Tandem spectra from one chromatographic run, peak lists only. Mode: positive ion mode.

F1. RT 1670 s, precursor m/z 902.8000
599.569 49
600.545 175
601.537 226
602.546 289
603.537 362
604.548 253
605.544 276
606.523 51
607.549 46
628.554 47
629.545 67
867.790 102
884.961 109
885.818 999

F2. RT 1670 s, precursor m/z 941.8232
423.779 117
602.619 130
618.648 92
619.693 180
626.550 95
653.763 82
658.670 88
668.526 101
881.808 105
905.466 88
906.395 98
909.516 162
923.895 89
924.945 999

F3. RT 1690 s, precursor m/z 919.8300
535.618 242
551.500 575
565.319 265
573.546 286
581.572 999
599.689 285
637.739 402
639.716 282
649.951 437
702.490 401
827.630 344
859.812 389
901.942 392
902.705 394

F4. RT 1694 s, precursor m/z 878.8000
575.518 66
576.559 222
577.593 471
578.590 888
579.563 999
580.587 300
581.585 319
603.617 170
604.590 649
605.572 795
861.780 297

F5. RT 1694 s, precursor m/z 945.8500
607.689 965
609.621 370
619.352 295
648.685 505
650.542 380
661.572 999
663.677 879
664.736 294
675.617 520
689.634 323
833.310 486
885.890 601
910.912 621
927.818 893

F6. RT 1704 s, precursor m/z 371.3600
161.111 293
162.138 316
204.160 324
216.214 403
230.193 333
234.232 323
243.185 347
244.222 999
245.220 377
258.247 518
259.261 438
260.232 568
274.274 413
288.273 560

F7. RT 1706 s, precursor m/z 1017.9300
369.307 999
493.441 82
565.475 64
647.563 222
649.589 507
737.696 50

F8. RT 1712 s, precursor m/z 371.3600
136.062 572
161.191 573
162.139 731
190.158 573
216.196 624
234.221 713
235.229 579
244.228 966
245.233 999
258.219 598
259.277 817
260.247 629
288.301 659
289.335 777

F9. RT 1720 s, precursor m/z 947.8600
573.515 468
579.429 387
605.489 999
609.510 267
615.367 313
623.490 804
663.509 347
665.653 321
667.713 299
691.653 346
844.821 335
888.030 303
929.879 342
930.947 407

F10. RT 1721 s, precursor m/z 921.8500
317.290 390
345.409 321
373.440 365
576.525 595
583.580 474
600.476 337
615.521 313
638.745 593
639.704 606
782.824 450
836.857 339
846.842 296
903.891 520
904.920 999

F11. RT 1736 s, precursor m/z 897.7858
591.512 25
593.549 26
599.509 52
601.504 22
605.537 24
613.524 243
614.533 32
615.504 213
616.494 23
627.521 210
628.519 20
629.572 14
641.533 85
897.796 999

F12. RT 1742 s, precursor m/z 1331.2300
672.655 261
673.656 999
679.614 76
680.703 840
1268.288 394
1279.150 225
1280.397 343
1287.860 56
1295.074 93
1299.428 127
1313.265 276

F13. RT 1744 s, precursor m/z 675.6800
305.299 548
306.279 999
307.293 396
369.364 273
370.385 47

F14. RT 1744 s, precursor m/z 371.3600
148.117 320
162.132 387
176.162 331
190.138 333
204.213 325
216.194 419
243.209 367
244.212 999
245.237 385
258.212 600
259.215 481
260.252 631
274.248 460
288.262 483

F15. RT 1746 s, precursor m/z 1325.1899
673.666 480
674.708 999
704.473 151
1158.361 41
1258.990 79
1283.521 189
1295.236 114
1308.065 80
1313.000 62

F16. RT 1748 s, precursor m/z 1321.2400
381.393 595
1048.113 408
1192.282 332
1211.024 855
1243.454 365
1276.229 402
1301.686 795
1303.590 127
1321.242 999

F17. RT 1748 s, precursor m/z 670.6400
193.184 50
243.204 59
303.212 999
369.324 283
370.392 837
371.400 981
511.279 59
523.297 46
555.374 51
606.235 57
612.698 79
652.517 88

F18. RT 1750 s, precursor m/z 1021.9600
369.311 666
370.295 999
371.255 275
650.572 159
651.660 189
652.587 366
653.588 383
690.680 138
691.667 116
732.626 127
733.726 224
737.597 99
738.767 285
739.684 328

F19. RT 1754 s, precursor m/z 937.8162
599.477 27
603.487 15
625.485 187
626.490 36
627.488 90
628.506 18
633.565 38
653.539 98
654.583 23
655.547 350
656.530 80
681.561 41
937.810 999

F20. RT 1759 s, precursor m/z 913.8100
599.558 91
600.568 176
601.546 58
606.577 101
607.601 42
608.603 57
627.600 456
628.567 999
629.579 451
630.581 527
631.556 111
655.587 72
656.602 197
657.581 56

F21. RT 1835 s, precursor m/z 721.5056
352.201 428
595.344 350
597.486 705
623.432 412
636.146 796
637.237 363
639.057 999
661.195 430
662.215 457
663.451 740
677.328 360
702.830 387
703.609 641
704.595 516

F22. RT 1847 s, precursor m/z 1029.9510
602.397 54
717.524 39
730.798 117
944.584 45
947.895 103
956.144 49
962.143 64
969.897 666
971.819 140
999.622 250
1011.043 44
1012.021 182
1012.911 171
1029.942 999

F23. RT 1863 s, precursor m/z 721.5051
352.279 256
397.342 342
557.221 343
595.357 319
597.560 804
636.232 597
637.072 542
639.188 925
639.980 322
653.204 570
661.169 999
702.870 635
703.668 362
704.608 391

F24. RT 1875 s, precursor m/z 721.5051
397.305 433
585.496 283
597.565 780
636.088 799
636.875 687
639.168 999
653.248 332
654.076 294
661.028 405
661.877 415
662.946 296
663.711 300
703.688 478
704.639 435

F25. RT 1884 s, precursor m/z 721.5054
351.318 233
397.229 261
595.432 258
597.596 940
616.891 294
634.961 304
636.270 999
639.193 934
640.170 260
653.244 554
661.438 265
663.310 648
702.940 403
703.784 824

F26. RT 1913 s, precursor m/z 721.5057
397.463 533
533.499 553
597.584 937
635.247 596
636.334 933
637.260 520
639.255 897
640.238 596
653.261 848
661.173 999
661.895 600
663.555 831
702.962 568
703.652 551

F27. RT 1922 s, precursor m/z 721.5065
595.424 449
597.632 663
617.016 465
634.921 345
636.025 429
636.917 579
639.200 999
652.988 497
661.419 534
662.313 305
663.499 375
685.508 395
702.847 265
703.698 534

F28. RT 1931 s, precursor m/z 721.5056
569.205 64
571.124 71
597.578 206
620.465 66
636.119 218
639.212 289
640.073 84
653.074 138
661.416 127
662.224 139
663.435 227
702.484 184
703.464 203
721.496 999

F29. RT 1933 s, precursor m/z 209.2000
139.109 54
148.990 999
167.029 499
182.204 100
190.994 980

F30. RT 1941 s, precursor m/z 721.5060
597.583 999
617.969 332
634.973 370
635.759 573
636.396 471
637.002 429
639.135 815
640.051 590
652.956 468
653.920 303
661.144 948
662.147 346
663.257 734
703.557 574

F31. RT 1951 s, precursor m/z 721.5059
397.299 271
557.824 296
571.255 322
597.485 743
623.471 278
636.120 999
637.199 577
639.221 941
640.139 495
661.187 633
663.546 590
702.742 586
703.605 487
704.517 423

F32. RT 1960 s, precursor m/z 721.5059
533.386 170
597.623 753
605.684 162
636.338 863
637.067 379
639.162 999
639.971 287
653.220 282
661.422 533
663.567 739
702.680 448
703.662 752
704.541 293
712.839 166

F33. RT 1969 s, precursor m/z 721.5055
521.078 205
571.451 223
597.584 999
635.080 193
636.473 671
637.550 195
639.250 687
640.072 288
653.139 429
661.435 731
663.315 202
702.787 454
703.633 665
704.679 315

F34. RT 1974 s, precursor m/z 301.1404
160.987 73
177.083 117
203.079 72
213.035 75
215.004 122
216.099 95
227.155 116
233.168 92
241.060 414
245.194 332
257.230 94
258.200 72
283.181 179
301.138 999

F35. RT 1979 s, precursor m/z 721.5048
397.365 348
461.222 305
594.958 360
597.558 650
636.448 999
637.301 358
639.283 524
640.222 290
653.178 353
654.054 320
661.519 556
663.551 727
703.101 712
703.941 333

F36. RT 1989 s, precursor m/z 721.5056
397.481 479
578.080 260
595.404 553
597.563 656
623.123 321
636.217 608
639.225 467
640.169 307
661.361 999
663.478 490
664.226 561
677.046 337
702.823 651
703.774 820

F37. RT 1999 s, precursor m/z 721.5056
575.491 268
597.546 680
635.574 302
636.363 356
637.186 358
639.530 999
653.045 248
654.016 233
660.981 247
661.761 465
663.469 366
702.801 252
703.590 457
704.522 477

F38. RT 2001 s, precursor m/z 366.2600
226.883 98
242.265 100
265.238 104
279.324 904
281.096 99
282.021 113
284.200 173
285.048 198
306.182 292
307.267 235
309.176 145
324.266 112
348.239 587
349.365 999

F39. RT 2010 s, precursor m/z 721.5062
397.366 539
595.405 386
597.494 754
636.200 918
637.024 434
639.136 930
640.266 357
653.246 533
661.500 475
662.606 383
663.412 890
703.049 529
703.805 999
704.721 348

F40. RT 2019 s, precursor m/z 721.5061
570.977 292
572.130 387
595.392 376
597.516 409
606.257 317
636.330 726
637.239 348
639.221 451
640.100 340
653.260 375
654.126 285
661.307 845
663.380 999
703.736 870

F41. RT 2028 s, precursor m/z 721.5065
351.253 259
397.364 417
595.372 469
597.569 876
636.443 999
639.299 848
640.219 333
653.078 512
654.096 286
661.424 457
663.439 764
677.173 334
703.201 879
704.164 452

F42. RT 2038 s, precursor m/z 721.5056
595.398 338
597.625 715
635.554 321
636.242 694
637.246 476
639.132 647
639.999 619
653.141 507
661.401 999
662.766 408
663.777 433
703.148 529
703.999 324
704.753 506

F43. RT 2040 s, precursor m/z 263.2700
104.992 340
132.138 999

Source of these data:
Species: Homo sapiens
Mass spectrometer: LTQ Velos ETD
This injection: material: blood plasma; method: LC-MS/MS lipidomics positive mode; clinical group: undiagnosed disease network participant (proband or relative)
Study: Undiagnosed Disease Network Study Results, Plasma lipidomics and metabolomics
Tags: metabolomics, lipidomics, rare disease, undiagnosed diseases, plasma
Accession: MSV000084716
